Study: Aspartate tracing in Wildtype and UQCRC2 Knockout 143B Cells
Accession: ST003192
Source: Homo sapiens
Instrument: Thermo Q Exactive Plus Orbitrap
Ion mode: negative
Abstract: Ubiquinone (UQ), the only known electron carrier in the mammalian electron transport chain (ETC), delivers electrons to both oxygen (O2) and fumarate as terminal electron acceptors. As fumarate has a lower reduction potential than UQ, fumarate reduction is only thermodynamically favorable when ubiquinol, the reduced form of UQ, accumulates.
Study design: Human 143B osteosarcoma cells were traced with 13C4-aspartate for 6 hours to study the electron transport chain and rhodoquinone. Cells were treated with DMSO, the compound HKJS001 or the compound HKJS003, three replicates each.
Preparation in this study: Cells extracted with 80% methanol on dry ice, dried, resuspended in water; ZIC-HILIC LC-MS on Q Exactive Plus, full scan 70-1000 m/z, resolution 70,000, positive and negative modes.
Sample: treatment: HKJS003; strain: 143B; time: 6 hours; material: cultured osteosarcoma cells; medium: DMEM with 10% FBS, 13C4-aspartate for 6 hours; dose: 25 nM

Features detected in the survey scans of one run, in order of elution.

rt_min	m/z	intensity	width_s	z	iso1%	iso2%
7.50	201.076	3.1e4	20	-	-	-
7.50	291.065	2.8e4	16	-	-	-
7.53	287.052	1.7e5	16	-	-	-
7.53	164.115	4.3e4	139	-	-	-
7.53	123.080	3.8e4	51	-	-	-
7.53	90.026	2.7e4	19	-	-	-
7.55	71.012	1.1e5	16	-	-	-
7.55	117.927	6.1e4	67	-	-	-
7.55	91.930	3.4e4	16	-	-	-
7.55	142.094	2.8e4	20	-	-	-
7.55	201.087	2.7e4	10	-	-	-
7.55	170.089	2.6e4	6	-	-	-
7.57	78.958	1.4e5	157	-	-	-
7.57	253.092	8.5e4	12	-	-	-
7.57	267.025	8.3e4	11	-	-	-
7.57	143.034	6.9e4	29	-	-	-
7.57	99.007	4.3e4	42	-	-	-
7.57	125.898	3.9e4	7	-	-	-
7.57	152.995	3.5e4	7	-	-	-
7.57	211.169	3.0e4	44	-	-	-
7.57	88.002	2.9e4	19	-	-	-
7.58	305.044	2.3e5	20	-	-	-
7.60	211.000	1.1e5	15	-	-	-
7.60	150.066	4.2e4	13	-	-	-
7.60	83.049	3.4e4	59	-	-	-
7.60	93.000	3.0e4	10	-	-	-
7.60	195.138	3.0e4	45	-	-	-
7.60	127.050	2.8e4	13	-	-	-
7.60	124.050	2.8e4	13	-	-	-
7.60	183.065	2.6e4	19	-	-	-
7.60	186.084	2.6e4	22	-	-	-
7.60	107.933	2.5e4	10	-	-	-
7.60	137.939	2.5e4	7	-	-	-
7.62	162.959	4.8e4	18	-	-	-
7.65	206.046	9.4e4	38	-	-	-
7.65	95.979	9.3e4	126	-	-	-
7.65	369.120	9.0e4	9	1	13	-
7.65	194.939	5.1e4	38	-	-	-
7.65	134.959	4.2e4	22	-	-	-
7.65	82.040	3.1e4	10	-	-	-
7.65	325.094	2.4e4	9	-	-	-
7.67	107.035	2.0e5	16	-	-	-
7.67	121.051	6.3e4	6	-	-	-
7.67	148.050	5.2e4	10	-	-	-
7.67	133.051	4.4e4	6	-	-	-
7.67	105.044	4.0e4	10	-	-	-
7.67	122.966	3.9e4	15	-	-	-
7.67	192.050	3.9e4	16	-	-	-
7.67	252.066	3.7e4	27	-	-	-
7.67	99.924	3.7e4	20	-	-	-
7.67	107.043	3.1e4	10	-	-	-
7.67	320.091	3.1e4	13	-	-	-
7.67	368.124	2.6e4	9	-	-	-
7.70	132.055	1.3e5	25	-	-	-
7.70	74.992	1.0e5	48	-	-	-
7.70	125.899	4.8e4	7	-	-	-
7.70	268.071	4.1e4	19	1	11	-
7.70	186.077	2.7e4	10	-	-	-
7.70	392.159	2.7e4	8	-	-	-
7.70	166.060	2.5e4	7	-	-	-
7.70	371.136	9.7e4	14	1	18	-
7.72	123.901	1.6e5	134	-	-	-
7.72	203.053	1.3e5	10	-	-	-
7.72	168.910	3.8e4	20	-	-	-
7.72	328.058	3.0e4	64	-	-	-
7.72	243.033	2.8e4	10	-	-	-
7.72	164.107	2.8e4	19	-	-	-
7.72	133.086	2.7e4	38	-	-	-
7.72	137.939	2.5e4	10	-	-	-
7.72	312.011	2.4e4	35	-	-	-
7.72	259.019	2.4e4	9	-	-	-
7.74	87.044	1.8e5	28	-	-	-
7.74	116.078	1.3e5	87	-	-	-
7.74	80.964	1.2e5	57	-	-	-
7.74	157.115	7.0e4	22	-	-	-
7.74	108.020	6.0e4	6	-	-	-
7.74	243.045	3.9e4	8	-	-	-
7.74	127.896	2.6e4	9	-	-	-
7.74	112.050	2.5e4	7	-	-	-
7.74	132.983	2.5e4	15	-	-	-
7.77	136.890	1.8e5	4	-	-	-
7.77	255.822	7.4e4	6	-	-	-
7.77	141.054	4.9e4	87	-	-	-
7.77	221.051	3.8e4	12	-	-	-
7.77	120.044	2.7e4	17	-	-	-
7.77	259.816	2.7e4	5	-	-	-
7.77	257.819	6.8e4	6	-	-	-
7.77	224.012	4.5e4	6	-	-	-
7.77	239.030	2.9e4	6	-	-	-
7.77	239.017	2.4e4	4	-	-	-
7.79	232.924	1.1e5	13	-	-	-
7.79	170.832	8.4e4	16	-	-	-
7.79	209.933	5.5e4	10	-	-	-
7.79	115.002	2.9e4	38	-	-	-
7.82	169.833	2.0e5	12	-	-	-
7.82	210.931	1.8e5	12	-	-	-
7.82	171.830	1.1e5	10	-	-	-
7.82	286.911	7.4e4	11	-	-	-
7.82	201.801	5.8e4	12	-	-	-
7.82	168.831	4.4e4	9	-	-	-
7.82	172.829	3.9e4	13	-	-	-
7.82	114.935	3.3e4	9	-	-	-
7.82	161.841	2.8e4	12	-	-	-
7.82	370.139	2.7e4	13	-	-	-
7.82	348.087	6.5e4	7	1	15	-
7.84	78.957	2.2e5	16	-	-	-
7.84	202.071	1.3e5	10	-	-	-
7.84	153.867	5.6e4	10	-	-	-
7.84	168.835	5.3e4	14	-	-	-
7.84	284.049	5.1e4	6	1	28	-
7.84	96.921	4.0e4	12	-	-	-
7.84	97.064	2.4e4	13	-	-	-
7.85	285.045	1.6e5	7	1	4	-
7.85	363.022	5.1e4	15	-	-	-
7.85	312.908	3.7e4	6	-	-	-
7.85	330.919	2.5e4	6	-	-	-
7.85	686.099	2.5e4	12	1	21	-
7.86	273.120	1.7e5	19	1	11	-
7.86	350.030	5.4e4	23	-	-	-
7.86	92.024	4.9e4	19	-	-	-
7.86	130.040	4.8e4	6	-	-	-
7.86	118.040	3.9e4	9	-	-	-
7.86	360.086	3.2e4	7	-	-	-
7.86	329.124	3.1e4	46	-	-	-
7.86	144.065	3.1e4	24	-	-	-
7.86	288.908	3.1e4	10	-	-	-
7.86	228.964	2.8e4	7	-	-	-
7.86	113.034	2.5e4	22	-	-	-
7.86	407.989	2.5e4	7	-	-	-
7.87	232.093	5.8e4	14	-	-	-
7.89	157.035	2.5e5	17	-	-	-
7.89	290.088	2.4e5	9	1	11	-
7.89	245.114	1.1e5	11	-	-	-
7.89	280.103	8.2e4	9	-	-	-
7.89	248.918	7.7e4	11	-	-	-
7.89	202.082	5.5e4	13	-	-	-
7.89	175.996	4.9e4	9	-	-	-
7.89	503.159	4.4e4	22	1	21	43
7.89	308.116	4.4e4	7	-	-	-
7.89	210.944	3.6e4	6	-	-	-
7.89	155.864	3.5e4	14	-	-	-
7.89	189.076	3.4e4	30	-	-	-
7.89	160.060	3.3e4	9	-	-	-
7.89	88.002	3.2e4	9	-	-	-
7.89	665.091	2.7e4	12	-	-	-
7.89	428.214	9.9e4	11	1	19	-
7.89	417.179	6.7e4	30	-	-	-
7.89	369.120	6.3e4	9	1	13	-
7.89	294.178	2.9e4	33	-	-	-
7.89	561.118	2.7e4	10	-	-	-
7.89	245.077	2.7e4	9	-	-	-
7.91	152.871	2.3e5	29	-	-	-
7.91	246.921	1.0e5	12	-	-	-
7.91	164.835	1.0e5	9	-	-	-
7.91	354.072	9.0e4	21	1	14	-
7.91	176.008	7.4e4	23	-	-	-
7.91	326.064	6.3e4	9	-	-	-
7.91	175.071	5.3e4	11	-	-	-
7.91	131.045	4.5e4	9	-	-	-
7.91	108.900	3.2e4	10	-	-	-
7.91	99.007	3.2e4	16	-	-	-
7.91	218.102	3.2e4	24	-	-	-
7.91	178.005	2.8e4	14	-	-	-
7.91	420.108	2.7e4	33	-	-	-
7.91	310.129	2.3e4	19	-	-	-
7.92	364.118	3.9e4	13	-	-	-
7.92	667.089	2.8e4	9	-	-	-
7.94	176.055	1.4e5	14	-	-	-
7.94	181.026	8.3e4	13	-	-	-
7.94	158.045	8.0e4	10	-	-	-
7.94	665.120	7.7e4	14	-	-	-
7.94	295.055	5.0e4	20	-	-	-
7.94	178.858	4.6e4	26	-	-	-
7.94	864.236	4.5e4	14	-	-	-
7.94	213.072	4.3e4	11	-	-	-
7.94	259.104	3.3e4	17	-	-	-
7.94	191.066	3.1e4	13	-	-	-
7.94	188.067	3.0e4	9	-	-	-
7.94	248.070	2.8e4	14	-	-	-
7.94	241.071	2.5e4	10	-	-	-
7.94	158.845	2.4e4	6	-	-	-
7.94	226.048	2.0e5	13	1	10	-
7.94	239.077	6.8e4	17	-	-	-
7.96	152.995	1.7e5	16	-	-	-
7.96	302.100	1.5e5	11	1	11	-
7.96	607.133	1.4e5	17	1	20	72
7.96	288.120	1.3e5	11	1	11	-
7.96	328.168	7.2e4	29	-	-	-
7.96	125.000	6.8e4	13	-	-	-
7.96	170.045	6.6e4	13	-	-	-
7.96	428.108	5.1e4	11	-	-	-
7.96	146.045	4.0e4	26	-	-	-
7.96	167.010	3.9e4	10	-	-	-
7.96	114.029	3.8e4	12	-	-	-
7.96	156.865	3.3e4	20	-	-	-
7.96	242.062	2.4e4	4	-	-	-
7.96	329.005	2.3e5	14	-	-	-
7.96	249.108	1.7e5	14	1	10	-
7.96	375.153	8.0e4	13	-	-	-
7.96	331.071	2.7e4	14	-	-	-
